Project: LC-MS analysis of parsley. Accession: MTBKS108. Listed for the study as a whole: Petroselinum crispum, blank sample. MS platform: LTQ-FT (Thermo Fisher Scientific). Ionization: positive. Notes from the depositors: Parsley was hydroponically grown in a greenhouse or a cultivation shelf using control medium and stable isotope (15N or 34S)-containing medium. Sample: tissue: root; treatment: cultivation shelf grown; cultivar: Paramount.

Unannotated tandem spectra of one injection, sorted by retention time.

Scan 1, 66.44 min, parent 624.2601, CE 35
strong (>30%): 495.238
medium (5-30%): 549.412 478.342
weak (<5%): 606.499 561.168 248.165

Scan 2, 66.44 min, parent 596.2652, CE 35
strong (>30%): 564.207 467.329 435.324
medium (5-30%): 521.184 578.378 489.318 577.636 449.353
weak (<5%): 552.340 321.226 587.227

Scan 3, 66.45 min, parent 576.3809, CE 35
strong (>30%): 329.287 176.989 331.402 248.193
medium (5-30%): 558.425 559.371 566.723 441.449 436.330 400.494 314.251 502.332 330.236 389.333 311.379 327.179 557.436 313.353 483.462 399.412 465.103 257.127

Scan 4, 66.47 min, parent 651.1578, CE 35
strong (>30%): 271.038 519.189
weak (<5%): 433.206 565.142 633.311 403.291 475.197

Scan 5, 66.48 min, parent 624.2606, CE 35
strong (>30%): 495.236
medium (5-30%): 549.296 478.309 606.330
weak (<5%): 289.226 248.184

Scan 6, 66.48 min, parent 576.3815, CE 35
strong (>30%): 177.019 329.398 248.201 558.324 312.358
medium (5-30%): 566.887 300.201 330.660 314.273 441.421 502.747 369.112 328.236 501.931 382.650 243.143 426.318 436.303 303.233 399.449 412.498 561.493

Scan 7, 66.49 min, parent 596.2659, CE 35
strong (>30%): 564.284 467.224 578.405
medium (5-30%): 435.358 520.752 489.345 521.500 449.071 434.707 552.391
weak (<5%): 302.039 234.231 587.797 453.223 350.274 519.295 321.188 454.415

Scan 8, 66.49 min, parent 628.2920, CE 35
strong (>30%): 596.237 564.271
medium (5-30%): 610.484
weak (<5%): 595.539 498.600 609.847

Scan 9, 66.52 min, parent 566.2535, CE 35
strong (>30%): 548.301 324.018 306.074 522.306
medium (5-30%): 549.344 419.277 177.024 437.226 288.113 520.293 523.298 491.325 420.279 557.509 401.391 307.166 473.305 271.173 272.103 388.276 274.227 325.182

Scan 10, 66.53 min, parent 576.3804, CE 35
strong (>30%): 329.364 177.018 248.192 331.342
medium (5-30%): 558.431 312.244 566.973 300.283 483.372 400.288 562.075 314.377 464.413 436.359 568.272 559.414 503.167 313.340 402.130 305.260 398.395 511.888

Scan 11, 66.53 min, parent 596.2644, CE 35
strong (>30%): 564.279 467.195 435.181 578.360
medium (5-30%): 489.275 552.487 577.655 438.210 520.555 521.447 449.318 550.152
weak (<5%): 364.372 586.690 532.416 535.928 368.055 313.073 437.224 579.443 544.466 574.640

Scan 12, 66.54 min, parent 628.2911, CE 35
strong (>30%): 596.137 564.206
medium (5-30%): 610.369
weak (<5%): 619.338 467.388 592.465 609.442 499.214

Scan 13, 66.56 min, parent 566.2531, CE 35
strong (>30%): 522.371 548.293 324.058 306.065 549.370
medium (5-30%): 419.201 523.403 177.032 491.251 401.273 388.397 437.305 557.526 473.385 420.334 271.156 288.167 272.231 404.332 307.137 434.210 275.200

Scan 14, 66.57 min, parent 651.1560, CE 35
strong (>30%): 271.025 519.211
medium (5-30%): 565.229
weak (<5%): 433.202 475.176 632.378

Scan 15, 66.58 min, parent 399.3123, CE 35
strong (>30%): 354.371 286.317 382.420
medium (5-30%): 312.369 337.328 381.204 329.353 204.241 325.383 174.070 326.321 270.220
weak (<5%): 148.065 389.809 353.166 172.057 255.305

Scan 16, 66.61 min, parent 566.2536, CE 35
strong (>30%): 522.287 548.307 324.048 306.052
medium (5-30%): 549.333 523.312 419.310 177.056 491.236 401.258 437.124 404.233 420.244 388.404 473.320 288.177 271.243 307.214
weak (<5%): 466.213 520.294 274.256 273.313

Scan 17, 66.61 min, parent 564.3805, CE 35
strong (>30%): 176.968 248.203 489.240 546.255 300.334
medium (5-30%): 424.403 316.771 403.445 435.187 481.534 518.397 499.038 274.138 555.872 246.109 386.314 532.600 545.292 555.107 234.161 425.364 303.218

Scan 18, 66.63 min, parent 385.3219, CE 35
strong (>30%): 326.286
medium (5-30%): 188.142 176.064
weak (<5%): 367.147 284.338

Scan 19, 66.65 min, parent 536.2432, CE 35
strong (>30%): 389.279
medium (5-30%): 407.146 461.271 402.426
weak (<5%): 518.491 178.939

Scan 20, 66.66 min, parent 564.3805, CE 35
strong (>30%): 317.339 176.992 248.168 300.276 546.252 489.203 403.354
medium (5-30%): 288.342 424.379 425.416 246.118 435.262 305.356 481.390 549.605 542.187 518.305 532.402 417.224 178.091 493.359 234.277

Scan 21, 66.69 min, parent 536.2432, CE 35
strong (>30%): 389.235
medium (5-30%): 407.217 461.323
weak (<5%): 402.405 518.372

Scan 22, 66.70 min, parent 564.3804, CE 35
strong (>30%): 317.335 177.067 248.253 489.244 403.253
medium (5-30%): 300.305 546.327 288.280 545.511 274.328 547.289 435.383 518.456 555.078 305.190 425.393 424.387 481.473 246.059 178.013 491.167 384.147

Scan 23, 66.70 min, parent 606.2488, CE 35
strong (>30%): 531.164
medium (5-30%): 560.270 534.369 588.346 503.354
weak (<5%): 587.744 459.253

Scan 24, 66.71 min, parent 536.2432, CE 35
strong (>30%): 390.242 389.230
medium (5-30%): 408.232 407.204 462.323 519.384
weak (<5%): 402.361 461.293 518.395 403.418

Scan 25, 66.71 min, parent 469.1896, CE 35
strong (>30%): 261.282 450.341
medium (5-30%): 451.334 460.413 436.433 291.293
weak (<5%): 366.971 405.703 293.289 432.224 271.125 233.042 419.389 340.378 454.975 421.846 415.776 425.455 433.412

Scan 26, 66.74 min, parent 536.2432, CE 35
strong (>30%): 389.212
medium (5-30%): 407.222 461.281
weak (<5%): 518.398

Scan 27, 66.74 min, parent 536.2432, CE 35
strong (>30%): 390.248 389.237
medium (5-30%): 408.144 462.336 407.057 461.283 519.409
weak (<5%): 402.384 308.129 179.042

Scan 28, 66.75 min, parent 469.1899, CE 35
strong (>30%): 261.223 450.302
medium (5-30%): 451.268 436.399 337.171 454.214
weak (<5%): 235.245 422.686 233.268 151.059 459.377 293.231 300.298

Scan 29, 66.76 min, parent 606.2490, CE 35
strong (>30%): 531.109
medium (5-30%): 588.160 534.514 560.417
weak (<5%): 503.340 459.272 590.469 562.529

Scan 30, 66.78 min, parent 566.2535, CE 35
strong (>30%): 522.423 548.309 306.168 324.051 271.142
medium (5-30%): 433.138 177.024 419.252 401.347 556.511 530.339 547.415 473.244 272.206 404.293 491.283 521.675 434.210 288.182 437.080 318.383
weak (<5%): 273.182
